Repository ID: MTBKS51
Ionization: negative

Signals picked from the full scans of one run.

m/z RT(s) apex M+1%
683.511 957 5.2e1 -
572.438 957 3.1e1 -
981.800 957 2.8e1 -
807.640 957 2.0e1 -
639.375 957 1.9e1 -
925.231 958 3.1e1 -
1121.859 958 2.3e1 -
216.854 958 3.6e1 -
272.794 958 2.0e1 -
299.781 958 1.7e1 -
713.508 958 1.2e1 -
953.766 958 1.1e1 -
467.323 959 4.8e1 -
1119.852 959 4.5e1 -
705.449 959 3.6e1 -
479.364 959 2.5e1 -
499.358 959 2.2e1 -
481.336 959 1.9e1 -
144.927 959 4.9e1 -
118.929 959 2.8e1 -
725.503 959 2.6e1 -
741.467 959 1.2e1 -
499.365 960 2.4e1 -
641.405 960 3.4e1 -
711.501 960 3.4e1 -
134.895 960 2.9e1 -
136.894 961 1.5e1 -
642.418 961 1.4e1 -
183.864 961 1.4e1 -
141.927 961 1.3e1 -
815.502 961 6.1e1 -
1133.839 961 3.3e1 -
627.428 961 2.9e1 -
374.710 961 1.5e1 -
125.931 962 5.0e1 -
701.525 962 2.3e1 -
174.865 962 2.3e1 -
708.461 962 6.1e1 -
437.343 962 4.9e1 -
485.284 962 4.2e1 -
713.169 962 2.6e1 -
102.934 962 2.2e1 -
803.571 962 1.0e1 -
1120.838 963 4.5e1 -
1107.872 963 3.3e1 -
1118.838 963 8.1e0 -
102.938 964 2.7e1 -
198.866 964 1.9e1 -
465.338 964 6.3e1 -
639.370 964 2.3e1 -
263.163 964 1.4e1 -
190.867 964 1.0e1 -
1141.811 964 9.1e0 -
1105.853 965 6.1e1 -
395.267 965 4.5e1 -
272.791 965 2.0e1 -
481.346 965 1.7e1 -
1001.258 965 1.4e1 -
617.393 965 1.1e1 -
697.513 965 3.8e1 -
222.843 965 2.0e1 -
113.928 966 5.3e1 -
681.426 966 3.9e1 47
134.899 966 3.4e1 -
283.784 966 2.4e1 -
525.375 966 1.8e1 -
114.936 966 4.4e1 -
712.512 966 1.6e1 -
274.792 966 1.5e1 -
994.796 966 1.5e1 -
708.473 967 6.4e1 -
952.780 967 2.3e1 -
355.160 967 8.2e0 -
683.503 967 6.3e1 -
495.325 967 1.2e1 -
293.182 968 3.4e1 -
691.536 968 2.2e1 -
197.861 968 1.6e1 -
126.936 968 8.1e0 -
451.337 968 6.3e1 -
926.234 968 2.1e1 -
639.382 968 2.0e1 -
1047.760 968 2.0e1 -
637.142 968 1.1e1 -
697.485 969 3.6e1 -
1033.793 969 1.0e1 -
815.502 969 6.6e1 -
201.860 969 4.8e1 -
423.260 969 3.6e1 -
118.929 969 1.8e1 -
1148.824 969 1.5e1 -
184.865 970 4.3e1 -
925.227 970 3.8e1 -
909.732 970 1.9e1 -
438.351 970 1.2e1 -
1119.844 970 6.3e1 -
807.627 970 2.3e1 -
299.775 970 1.1e1 -
887.730 971 1.3e1 -
529.303 972 2.2e1 -
437.352 972 3.1e1 -
627.429 972 2.9e1 -
102.939 972 2.7e1 -
222.838 972 2.0e1 -
293.178 973 3.5e1 -
952.764 973 2.3e1 -
1101.856 973 1.1e1 -
325.186 973 2.4e1 -
692.547 973 1.2e1 -
930.744 973 1.1e1 -
705.457 974 2.7e1 -
902.675 974 2.0e1 -
1120.849 975 6.0e1 -
697.497 975 4.9e1 -
686.490 975 4.2e1 -
916.705 975 2.5e1 -
482.341 975 4.5e1 -
997.823 975 1.2e1 -
981.799 976 3.9e1 -
293.184 976 3.8e1 -
381.289 976 1.3e1 -
701.524 976 1.0e1 -
817.641 976 8.8e0 -
709.457 977 2.7e1 -
1089.839 977 2.0e1 -
727.507 977 1.2e1 -
217.859 977 1.2e1 -
132.927 977 1.0e1 -
141.928 977 1.5e1 -
1103.847 977 1.3e1 -
201.861 978 4.0e1 -
216.857 978 2.5e1 -
777.627 978 1.1e1 -
708.470 978 5.0e1 -
669.518 978 3.4e1 -
466.338 978 3.0e1 -
1106.856 979 6.5e1 -
711.507 979 4.3e1 -
466.347 979 3.4e1 -
198.863 979 1.8e1 -
183.861 979 1.2e1 -
144.923 979 4.6e1 -
102.938 979 2.2e1 -
872.647 979 1.4e1 -
681.429 980 3.8e1 -
1147.865 980 3.4e1 -
698.500 980 2.3e1 -
222.843 980 1.5e1 -
833.591 980 1.3e1 -
951.781 980 3.8e1 -
925.236 980 2.8e1 -
713.182 980 2.8e1 -
1133.859 981 6.0e1 -
909.726 981 2.6e1 -
670.529 981 2.4e1 -
599.342 981 2.3e1 -
806.632 981 3.7e1 -
915.676 981 3.6e1 -
1148.858 981 2.7e1 -
1115.856 981 1.5e1 -
628.453 982 4.3e1 -
409.278 982 2.8e1 -
739.443 982 2.5e1 -
409.289 982 3.6e1 -
831.651 982 2.3e1 -
784.442 982 1.8e1 -
686.518 983 5.1e1 -
846.613 983 3.0e1 -
782.423 983 2.7e1 -
916.656 983 2.0e1 -
1149.865 983 2.0e1 -
468.333 984 1.2e1 -
952.784 984 2.5e1 -
816.492 984 2.1e1 -
283.789 984 1.7e1 -
1012.753 984 9.1e0 -
698.494 985 2.1e1 -
995.807 985 1.6e1 -
1121.864 985 4.4e1 -
954.562 985 4.2e1 -
1047.770 985 3.5e1 -
1063.764 985 2.2e1 -
198.870 985 1.6e1 -
184.864 986 3.4e1 -
964.758 986 1.5e1 -
967.786 986 5.5e1 -
1136.862 986 1.9e1 -
770.431 986 1.0e1 -
708.466 987 2.7e1 -
847.625 987 1.9e1 -
1163.824 987 1.9e1 -
437.334 987 4.9e1 -
1107.852 987 3.8e1 -
114.936 987 2.9e1 -
136.894 987 1.4e1 -
705.487 988 5.6e1 -
496.312 988 4.4e1 -
926.223 988 1.7e1 -
997.804 988 1.6e1 -
691.562 988 1.2e1 -
